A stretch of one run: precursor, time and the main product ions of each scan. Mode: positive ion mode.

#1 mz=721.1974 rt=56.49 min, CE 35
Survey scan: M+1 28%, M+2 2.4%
mz,intensity
635.072,72
519.102,441
473.194,38
433.126,49
271.065,999

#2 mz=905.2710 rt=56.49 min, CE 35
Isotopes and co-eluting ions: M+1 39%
mz,intensity
888.274,999
887.283,267
848.658,130
762.134,353
744.409,131
741.991,101
723.053,187
689.504,188
640.701,129
582.116,150
561.911,279
524.264,111
484.286,167
454.128,831
453.283,995
436.223,111
254.976,397

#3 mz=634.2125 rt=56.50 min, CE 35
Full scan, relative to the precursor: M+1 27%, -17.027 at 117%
mz,intensity
618.492,121
604.915,68
554.736,36
553.983,999
545.158,80
523.173,51
491.040,57
472.133,453
463.358,88
454.714,110
453.301,145
291.230,31
289.126,31
270.874,34

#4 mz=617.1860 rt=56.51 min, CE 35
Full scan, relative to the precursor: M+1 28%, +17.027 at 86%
mz,intensity
602.412,547
601.112,508
588.338,394
575.224,584
565.280,999
523.601,433
456.299,317
437.053,506
313.243,967
287.717,393

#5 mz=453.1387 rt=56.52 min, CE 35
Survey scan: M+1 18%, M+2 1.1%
mz,intensity
435.211,129
417.017,32
351.124,61
308.956,190
291.043,796
289.009,51
271.060,73
255.109,47
231.003,51
164.995,80
147.032,999

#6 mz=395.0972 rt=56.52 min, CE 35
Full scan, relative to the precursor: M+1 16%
mz,intensity
377.116,130
291.213,122
230.981,65
165.033,33
146.950,999
127.012,31
118.987,59

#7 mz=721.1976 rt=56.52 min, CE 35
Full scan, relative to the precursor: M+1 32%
mz,intensity
635.120,90
519.107,442
473.166,32
433.164,46
271.063,999

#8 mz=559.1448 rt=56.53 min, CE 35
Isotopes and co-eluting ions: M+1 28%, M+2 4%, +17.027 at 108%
mz,intensity
541.678,387
541.066,999
524.365,151
523.237,562
509.004,43
486.211,66
480.426,114
423.345,215
409.397,43
408.761,99
401.182,89
396.945,121
377.236,71
370.449,56
350.981,53
254.760,70
235.232,95

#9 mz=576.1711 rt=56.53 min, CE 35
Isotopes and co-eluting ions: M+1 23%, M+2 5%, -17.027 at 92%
mz,intensity
558.228,41
557.272,88
539.542,34
395.030,999
359.061,84
327.381,70
265.227,32

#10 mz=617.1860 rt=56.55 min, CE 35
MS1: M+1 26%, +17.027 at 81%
mz,intensity
602.474,59
599.263,999
585.212,43
581.521,38
571.439,171
557.145,75
463.157,310
444.311,74
434.190,89
417.250,110

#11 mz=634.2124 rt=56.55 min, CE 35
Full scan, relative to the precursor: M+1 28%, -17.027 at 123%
mz,intensity
617.303,198
549.231,634
453.372,466
345.987,274
279.255,999

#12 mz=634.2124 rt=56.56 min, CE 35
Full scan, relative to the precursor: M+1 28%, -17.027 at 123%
mz,intensity
617.031,500
607.368,705
603.516,348
591.603,302
589.404,279
585.644,356
554.856,524
500.319,540
497.098,280
454.225,319
452.981,324
366.999,418
345.426,440
337.208,392
322.675,962
291.285,999
285.271,324
271.286,257

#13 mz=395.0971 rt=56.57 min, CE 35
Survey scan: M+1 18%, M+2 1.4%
mz,intensity
377.107,113
291.077,107
231.062,72
165.015,34
146.973,999
126.993,31
119.024,49

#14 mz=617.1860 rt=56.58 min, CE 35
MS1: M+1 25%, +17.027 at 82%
mz,intensity
600.299,89
599.318,999
586.999,96
584.293,75
491.183,137
463.127,110
311.177,83
301.317,96
270.900,216

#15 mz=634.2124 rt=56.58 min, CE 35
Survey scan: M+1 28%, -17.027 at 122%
mz,intensity
616.318,999
577.567,138
546.624,364
453.006,236
226.276,107

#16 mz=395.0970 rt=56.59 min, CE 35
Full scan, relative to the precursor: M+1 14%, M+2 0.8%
mz,intensity
377.101,126
291.147,124
230.995,77
164.999,39
146.912,999
126.994,31
119.009,41

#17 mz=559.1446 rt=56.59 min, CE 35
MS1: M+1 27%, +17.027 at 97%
mz,intensity
541.393,947
540.083,999
532.603,148
523.599,653
522.991,306
516.605,375
501.499,81
476.549,101
457.114,140
437.313,197
435.098,82
421.165,199
347.312,277
287.174,130
269.220,206

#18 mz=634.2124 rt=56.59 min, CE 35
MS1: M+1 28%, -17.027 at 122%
mz,intensity
617.432,524
591.264,999
487.445,246
465.104,286
453.908,835
427.268,143
415.350,194
375.320,84
301.216,144
281.264,205

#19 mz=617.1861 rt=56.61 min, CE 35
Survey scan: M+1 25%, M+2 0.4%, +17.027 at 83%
mz,intensity
599.266,999
553.161,283
523.472,118
491.149,107
463.371,400
453.062,236
406.326,478
345.424,131

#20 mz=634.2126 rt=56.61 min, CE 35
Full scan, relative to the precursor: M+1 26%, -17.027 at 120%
mz,intensity
616.375,999
602.241,252
453.037,198
426.087,210
366.817,485

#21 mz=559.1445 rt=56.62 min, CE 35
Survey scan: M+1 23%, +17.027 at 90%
mz,intensity
542.383,75
541.109,999
529.573,101
523.388,490
515.598,253
514.528,128
492.528,75
478.974,70
471.153,137
457.158,75
451.449,264
435.323,95
434.247,181
433.141,113
391.687,192
390.127,120
327.145,135
269.085,88

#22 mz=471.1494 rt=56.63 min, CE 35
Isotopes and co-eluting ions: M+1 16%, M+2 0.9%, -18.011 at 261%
mz,intensity
453.171,999
435.453,251
427.302,299
399.217,182
383.437,99
355.136,141
347.156,232
339.228,137
226.910,139
147.064,110

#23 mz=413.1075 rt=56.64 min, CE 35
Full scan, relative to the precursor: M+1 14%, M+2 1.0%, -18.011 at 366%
mz,intensity
395.091,999
376.794,36
199.183,35
146.946,34

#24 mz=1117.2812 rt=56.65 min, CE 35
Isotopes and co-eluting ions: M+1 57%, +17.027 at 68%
mz,intensity
941.412,469
833.218,999
616.915,772
599.193,654

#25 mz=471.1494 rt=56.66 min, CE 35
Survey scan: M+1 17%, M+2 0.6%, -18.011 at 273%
mz,intensity
453.520,366
452.912,999
443.145,148
441.352,278
435.372,209
425.021,121
424.169,212
395.437,327
372.420,186
356.400,186
276.023,275
265.102,237
193.198,173

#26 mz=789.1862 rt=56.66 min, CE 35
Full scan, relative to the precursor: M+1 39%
mz,intensity
771.021,313
752.995,615
727.018,374
703.043,47
685.133,254
625.131,247
607.069,246
588.958,64
541.113,191
425.018,202
395.072,999
377.178,126
359.048,72
339.115,64
321.012,41
273.063,102
255.159,97
231.076,188

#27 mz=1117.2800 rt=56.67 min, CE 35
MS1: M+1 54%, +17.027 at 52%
mz,intensity
1098.669,999
1053.390,757
848.473,539
616.883,350
587.156,502
579.051,612
543.188,690

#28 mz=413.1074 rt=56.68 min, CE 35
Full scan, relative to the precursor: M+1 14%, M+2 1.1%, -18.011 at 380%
mz,intensity
395.061,999
394.421,94
147.042,33

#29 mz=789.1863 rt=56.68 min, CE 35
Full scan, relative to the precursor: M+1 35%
mz,intensity
771.111,296
753.169,538
752.523,73
727.122,375
685.240,221
625.054,219
607.104,314
589.044,57
541.114,236
425.040,296
395.045,999
376.995,194
359.092,89
339.094,90
321.052,74
273.151,65
255.102,148
230.994,177

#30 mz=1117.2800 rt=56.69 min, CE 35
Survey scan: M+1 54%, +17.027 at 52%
mz,intensity
588.220,999

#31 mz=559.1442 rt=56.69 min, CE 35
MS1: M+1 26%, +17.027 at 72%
mz,intensity
541.135,855
532.323,801
531.251,198
515.502,999
460.459,541
410.013,271
396.095,571
377.185,329
323.048,232
268.146,274
263.107,561
235.128,557

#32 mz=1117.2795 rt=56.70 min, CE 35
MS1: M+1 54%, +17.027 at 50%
mz,intensity
861.942,719
703.188,999

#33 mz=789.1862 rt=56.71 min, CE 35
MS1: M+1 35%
mz,intensity
770.927,302
753.059,642
726.971,383
703.004,63
685.259,219
625.124,231
607.044,317
541.064,196
443.027,54
425.017,238
395.106,999
376.997,172
359.074,76
338.986,71
321.170,71
273.151,109
255.147,132
231.099,154

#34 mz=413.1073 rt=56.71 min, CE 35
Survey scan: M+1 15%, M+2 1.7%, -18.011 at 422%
mz,intensity
395.072,999
146.931,50

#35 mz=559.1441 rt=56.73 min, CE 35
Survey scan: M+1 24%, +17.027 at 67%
mz,intensity
543.103,654
515.334,999
487.191,261
471.505,764
456.420,488
455.496,326
395.966,905
190.076,372
169.951,372

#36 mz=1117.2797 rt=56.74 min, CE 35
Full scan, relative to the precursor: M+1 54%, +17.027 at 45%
mz,intensity
572.498,999

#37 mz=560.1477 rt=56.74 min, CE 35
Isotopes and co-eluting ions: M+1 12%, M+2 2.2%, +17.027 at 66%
mz,intensity
542.550,999
541.524,97
450.832,224
396.167,548
395.288,181
391.414,308
378.298,97
361.015,169
360.052,285
353.200,108
336.145,170
274.285,129
273.054,160
269.150,252
213.219,305
190.207,325

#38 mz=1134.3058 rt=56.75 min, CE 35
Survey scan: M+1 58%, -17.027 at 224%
mz,intensity
1071.671,999
406.201,734

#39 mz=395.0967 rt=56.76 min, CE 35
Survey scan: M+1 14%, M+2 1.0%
mz,intensity
378.178,118
377.246,67
292.185,99
291.107,80
232.042,55
230.991,40
165.012,39
148.010,514
146.972,999
126.977,33
118.991,40

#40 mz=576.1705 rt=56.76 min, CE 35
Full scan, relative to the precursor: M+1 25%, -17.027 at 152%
mz,intensity
560.234,44
559.530,88
558.781,226
542.002,35
444.433,35
415.231,42
410.176,31
396.091,999
395.060,803
335.994,36
255.146,61
248.973,30
238.172,41

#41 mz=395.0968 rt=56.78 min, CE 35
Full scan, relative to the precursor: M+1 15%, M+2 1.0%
mz,intensity
378.202,129
377.198,59
292.169,103
291.037,65
232.083,45
231.056,41
164.922,33
147.926,553
146.920,999
126.883,36
118.996,55

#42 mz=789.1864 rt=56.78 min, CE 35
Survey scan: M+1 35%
mz,intensity
771.727,128
754.019,400
746.419,93
728.178,236
703.746,93
686.064,103
608.052,156
542.114,415
541.202,139
444.220,79
396.103,880
395.130,999
378.443,176
292.194,86
291.257,100
273.938,158
256.077,287
255.172,109

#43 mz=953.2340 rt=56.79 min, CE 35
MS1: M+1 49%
mz,intensity
867.516,999

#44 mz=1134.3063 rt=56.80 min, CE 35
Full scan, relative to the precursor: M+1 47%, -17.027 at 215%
mz,intensity
1088.845,999

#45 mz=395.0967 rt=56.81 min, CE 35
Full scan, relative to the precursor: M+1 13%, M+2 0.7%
mz,intensity
378.239,143
377.166,58
292.203,103
291.119,68
232.093,40
231.050,41
164.989,44
147.940,549
146.942,999
126.914,42
118.926,42

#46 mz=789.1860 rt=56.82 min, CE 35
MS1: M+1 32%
mz,intensity
772.171,418
754.130,503
746.258,59
727.953,231
704.368,59
703.151,101
686.240,354
608.252,71
582.216,61
541.900,132
541.069,191
425.197,170
396.072,660
395.266,999
378.411,96
336.158,72
292.162,161
233.166,113

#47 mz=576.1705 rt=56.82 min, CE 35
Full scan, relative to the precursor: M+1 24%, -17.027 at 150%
mz,intensity
559.283,444
491.322,33
481.670,55
396.056,999
394.973,565
328.114,31
272.838,51
256.093,52

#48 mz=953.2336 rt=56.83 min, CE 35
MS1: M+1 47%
mz,intensity
953.715,999

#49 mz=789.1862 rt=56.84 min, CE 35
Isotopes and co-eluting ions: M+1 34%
mz,intensity
772.163,697
757.258,65
754.160,517
753.317,94
746.068,160
728.353,248
686.085,255
626.161,76
608.146,215
542.128,393
444.027,88
425.917,85
396.088,664
395.070,999
378.019,73
377.080,86
321.953,143
320.881,102

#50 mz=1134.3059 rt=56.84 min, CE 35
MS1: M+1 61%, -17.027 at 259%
mz,intensity
1118.322,837
774.360,999

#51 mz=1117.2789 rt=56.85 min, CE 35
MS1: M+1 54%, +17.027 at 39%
mz,intensity
618.493,999
525.786,511

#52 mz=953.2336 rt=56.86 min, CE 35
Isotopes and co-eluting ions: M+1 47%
mz,intensity
815.241,999
333.389,405

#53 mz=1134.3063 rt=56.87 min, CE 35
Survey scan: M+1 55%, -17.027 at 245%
mz,intensity
811.465,999

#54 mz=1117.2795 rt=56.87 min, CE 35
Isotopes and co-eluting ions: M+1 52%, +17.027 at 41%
mz,intensity
902.627,887
601.518,999

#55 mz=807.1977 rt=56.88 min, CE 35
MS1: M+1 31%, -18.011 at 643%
mz,intensity
789.432,858
788.509,353
775.317,375
770.956,536
763.363,391
728.378,999
673.178,397
671.387,266
519.147,200
501.195,615
271.121,564
269.861,370

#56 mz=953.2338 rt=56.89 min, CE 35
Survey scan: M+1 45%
mz,intensity
829.892,999

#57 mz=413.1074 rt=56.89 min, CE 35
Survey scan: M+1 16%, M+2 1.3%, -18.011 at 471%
mz,intensity
395.406,999
394.739,57
368.356,95
337.002,35
293.180,40
261.140,59
215.215,73
213.064,58
173.070,87
136.974,45

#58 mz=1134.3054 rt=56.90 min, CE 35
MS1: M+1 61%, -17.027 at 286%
mz,intensity
972.638,999
605.188,350

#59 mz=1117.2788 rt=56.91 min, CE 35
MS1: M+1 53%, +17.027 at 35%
mz,intensity
836.272,999

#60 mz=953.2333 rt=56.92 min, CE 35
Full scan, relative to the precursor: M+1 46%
mz,intensity
491.134,999

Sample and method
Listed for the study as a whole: Petroselinum crispum, blank sample
Acquired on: LTQ-FT (Thermo Fisher Scientific)
Sample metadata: treatment: greenhouse grown, 15N labeled; tissue: shoot; organism: Petroselinum crispum
Dataset: LC-MS analysis of parsley
